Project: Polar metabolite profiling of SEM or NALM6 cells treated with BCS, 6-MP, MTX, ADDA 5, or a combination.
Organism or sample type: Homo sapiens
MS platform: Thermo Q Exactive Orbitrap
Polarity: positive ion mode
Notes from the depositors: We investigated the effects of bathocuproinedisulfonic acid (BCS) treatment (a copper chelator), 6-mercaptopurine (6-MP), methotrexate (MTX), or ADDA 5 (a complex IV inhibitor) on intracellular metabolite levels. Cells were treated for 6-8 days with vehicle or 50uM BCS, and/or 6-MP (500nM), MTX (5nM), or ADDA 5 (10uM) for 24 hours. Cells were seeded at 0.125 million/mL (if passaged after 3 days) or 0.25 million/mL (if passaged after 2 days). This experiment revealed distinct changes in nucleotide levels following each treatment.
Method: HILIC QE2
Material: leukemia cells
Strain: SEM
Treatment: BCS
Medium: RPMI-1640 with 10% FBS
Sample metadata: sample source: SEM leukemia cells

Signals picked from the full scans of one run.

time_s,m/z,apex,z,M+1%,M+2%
457,198.076,1.7e5,-,-,-
457,438.059,1.5e5,-,-,-
457,377.165,1.5e5,-,-,-
457,399.070,1.5e5,-,-,-
457,130.159,1.4e5,-,-,-
457,198.048,1.3e5,-,-,-
459,150.076,7.2e5,-,-,-
459,228.196,6.5e5,-,-,-
459,420.331,4.7e5,1,22,-
459,580.068,2.7e5,-,-,-
459,285.094,2.3e5,-,-,-
459,301.053,1.7e5,-,-,-
459,308.087,1.7e5,-,-,-
460,132.065,6.1e5,-,-,-
460,302.086,4.6e5,-,-,-
462,261.060,5.2e5,-,-,-
462,126.055,5.0e5,-,-,-
462,333.128,3.7e5,-,-,-
462,760.582,3.2e5,1,60,-
462,148.097,3.1e5,-,-,-
462,240.050,2.8e5,-,-,-
462,365.090,2.1e5,-,-,-
462,786.598,1.6e5,-,-,-
462,310.111,1.4e5,-,-,-
462,367.049,1.3e5,-,-,-
462,680.477,1.3e5,-,-,-
463,258.060,9.5e5,-,-,-
463,225.072,6.9e5,-,-,-
463,286.054,4.6e5,-,-,-
463,144.982,4.4e5,-,-,-
463,390.102,3.1e5,-,-,-
463,788.614,2.9e5,1,55,-
463,291.118,2.8e5,-,-,-
463,426.124,2.8e5,-,-,-
463,305.069,2.7e5,-,-,-
463,231.061,2.3e5,-,-,-
463,160.133,2.2e5,-,-,-
463,273.108,1.9e5,-,-,-
463,568.086,1.7e5,-,-,-
463,332.097,1.4e5,-,-,-
463,367.134,1.4e5,-,-,-
463,237.108,1.3e5,-,-,-
465,269.099,9.4e5,1,19,-
465,252.107,6.9e5,-,-,-
465,431.093,4.5e5,-,-,-
465,329.047,3.1e5,-,-,-
465,311.087,2.2e5,-,-,-
465,551.108,2.2e5,-,-,-
465,223.100,2.0e5,-,-,-
465,322.112,1.8e5,-,-,-
465,117.018,1.3e5,-,-,-
466,318.079,1.6e6,1,11,-
466,289.055,1.0e6,-,-,-
466,327.103,8.8e5,-,-,-
466,162.040,7.1e5,-,-,-
466,242.066,6.8e5,-,-,-
466,290.086,6.0e5,-,-,-
466,171.040,5.1e5,-,-,-
466,125.071,4.7e5,-,-,-
466,415.155,3.2e5,-,-,-
466,313.102,2.7e5,-,-,-
466,110.024,1.9e5,-,-,-
466,380.167,1.9e5,-,-,-
466,270.059,1.5e5,-,-,-
466,164.143,1.4e5,-,-,-
466,401.101,1.4e5,-,-,-
468,260.076,1.4e6,1,12,-
468,201.087,1.0e6,-,-,-
468,122.081,8.3e5,-,-,-
468,155.081,5.6e5,-,-,-
468,317.097,4.4e5,-,-,-
468,161.092,4.0e5,-,-,-
468,244.190,3.5e5,-,-,-
468,101.071,3.1e5,-,-,-
468,140.082,2.5e5,-,-,-
468,246.108,2.1e5,-,-,-
468,257.026,1.8e5,-,-,-
468,316.102,1.4e5,-,-,-
468,207.061,1.3e5,-,-,-
469,196.060,4.5e5,-,-,-
469,123.040,2.2e5,-,-,-
469,302.135,1.6e5,-,-,-
469,401.068,1.4e5,-,-,-
471,89.035,7.5e5,-,-,-
471,400.097,6.5e5,-,-,-
471,319.113,4.8e5,-,-,-
471,246.001,2.9e5,-,-,-
471,299.086,2.8e5,-,-,-
471,209.049,2.4e5,-,-,-
471,296.072,2.2e5,-,-,-
471,343.074,1.8e5,-,-,-
471,252.097,1.5e5,-,-,-
471,135.076,1.5e5,-,-,-
471,178.035,1.4e5,-,-,-
472,433.090,4.8e5,-,-,-
472,277.089,3.9e5,-,-,-
472,255.097,2.2e5,-,-,-
472,553.124,1.8e5,-,-,-
472,285.107,1.7e5,-,-,-
472,424.108,1.7e5,-,-,-
